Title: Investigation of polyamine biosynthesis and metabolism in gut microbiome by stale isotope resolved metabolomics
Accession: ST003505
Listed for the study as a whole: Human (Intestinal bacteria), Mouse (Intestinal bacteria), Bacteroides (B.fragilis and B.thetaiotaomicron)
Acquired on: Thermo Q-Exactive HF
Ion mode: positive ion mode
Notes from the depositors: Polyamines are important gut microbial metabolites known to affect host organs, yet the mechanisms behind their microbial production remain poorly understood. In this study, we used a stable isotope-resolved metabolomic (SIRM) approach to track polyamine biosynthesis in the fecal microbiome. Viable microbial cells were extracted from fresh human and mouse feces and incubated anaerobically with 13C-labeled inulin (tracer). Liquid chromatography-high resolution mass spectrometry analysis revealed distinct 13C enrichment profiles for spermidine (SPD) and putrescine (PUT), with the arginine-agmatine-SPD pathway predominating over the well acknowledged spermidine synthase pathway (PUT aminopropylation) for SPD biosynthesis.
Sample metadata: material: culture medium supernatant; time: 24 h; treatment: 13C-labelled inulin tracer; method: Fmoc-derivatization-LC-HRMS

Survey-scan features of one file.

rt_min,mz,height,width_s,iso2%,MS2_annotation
14.37,102.128,3.2e6,6,-,
14.37,131.162,3.8e7,1,-,
14.46,130.159,4.4e8,3,-,
14.52,130.159,4.3e8,5,-,
14.61,130.159,4.4e8,4,-,C8H20N+
14.62,102.128,3.4e6,3,-,
14.62,88.113,3.1e6,5,-,
14.66,130.154,3.3e6,10,-,
14.73,102.128,3.4e6,4,-,
14.80,130.159,4.7e8,9,-,C8H20N+
14.80,102.128,3.5e6,3,-,
14.81,102.128,3.3e6,1,-,
14.83,130.159,4.3e8,3,-,C8H20N+
14.86,130.154,3.4e6,9,-,
14.97,130.159,4.8e8,6,-,
14.97,102.128,3.7e6,2,-,
15.00,102.128,3.7e6,5,-,
15.04,130.154,3.4e6,13,-,
15.07,88.113,3.3e6,8,-,
15.07,102.128,3.6e6,2,-,
15.08,130.155,3.9e6,10,-,
15.16,130.159,4.5e8,5,-,C8H20N+
15.22,130.159,4.5e8,3,-,C8H20N+
15.22,102.128,3.7e6,8,-,
15.23,88.113,3.2e6,3,-,
15.28,130.159,4.8e8,7,-,C8H20N+
15.32,102.128,3.3e6,2,-,
15.37,130.159,4.9e8,5,-,C8H20N+
15.37,88.113,3.1e6,5,-,
15.41,102.128,3.7e6,15,-,
15.46,130.159,4.4e8,3,-,
15.47,88.113,3.2e6,9,-,
15.52,130.159,4.7e8,5,-,
15.55,130.154,3.6e6,9,-,
15.62,130.159,4.8e8,5,-,C8H20N+
15.66,130.154,3.4e6,9,-,
15.70,130.154,3.4e6,6,-,
15.71,102.128,3.8e6,8,-,
15.71,88.113,3.3e6,1,-,
15.74,130.159,4.6e8,5,-,C8H20N+
15.76,131.162,4.1e7,2,-,
15.77,130.155,6.7e6,1,-,
15.77,130.154,4.5e6,5,-,
15.80,102.128,3.6e6,2,-,
15.82,102.128,3.7e6,2,-,
15.87,130.154,3.4e6,5,-,
15.92,130.159,4.4e8,2,-,
15.94,130.159,5.0e8,1,-,C8H20N+
15.95,102.128,3.9e6,7,-,
15.95,88.113,3.4e6,2,-,
15.97,102.128,3.7e6,4,-,
16.02,130.154,3.7e6,8,-,
16.03,131.162,3.5e7,1,-,
16.06,130.159,4.4e8,2,-,
16.06,102.128,3.5e6,5,-,
16.12,130.159,4.4e8,1,-,C8H20N+
16.15,102.128,3.9e6,4,-,
16.15,88.113,3.3e6,3,-,
16.17,88.113,3.1e6,1,-,
16.18,130.159,4.7e8,5,-,C8H20N+
16.18,102.128,3.9e6,3,-,
16.22,130.159,4.5e8,2,-,C8H20N+
16.26,130.159,4.5e8,2,-,
16.29,130.164,8.6e6,2,-,
16.29,130.162,5.7e6,1,-,
16.29,130.165,4.7e6,1,-,
16.31,131.162,3.9e7,1,-,
16.33,130.159,4.5e8,3,-,C8H20N+
16.33,102.128,4.4e6,8,-,
16.33,88.113,3.1e6,15,-,
16.40,130.159,4.5e8,5,-,C8H20N+
16.43,131.162,3.7e7,2,-,
16.44,130.155,3.8e6,12,-,
16.44,111.020,5.1e6,4,-,
16.44,100.511,4.6e6,2,-,
16.44,108.518,3.9e6,3,-,
16.45,88.113,3.2e6,2,-,
16.47,100.011,4.0e6,4,-,
16.47,102.128,4.5e6,15,-,
16.49,99.513,1.8e7,4,-,
16.51,99.513,2.2e7,4,-,
16.51,111.020,8.8e6,3,6,
16.51,112.018,3.3e6,10,-,
16.51,100.510,9.2e6,11,-,
16.52,130.159,4.1e8,2,-,C8H20N+
16.52,101.060,3.6e6,2,-,
16.52,108.518,7.0e6,7,-,
16.53,116.962,3.2e6,5,-,
16.54,115.964,1.2e7,12,-,
16.54,117.960,4.6e6,12,15,
16.55,130.159,4.1e8,2,-,C8H20N+
16.56,111.020,9.1e6,2,-,
16.56,100.011,7.4e6,12,-,
16.56,139.988,6.6e6,4,-,
16.57,116.962,3.8e6,7,-,
16.59,108.518,4.6e6,7,-,
16.66,130.159,3.6e8,1,-,
16.66,102.128,4.1e6,1,-,
16.71,102.128,4.2e6,3,-,
16.72,101.060,4.8e6,1,-,
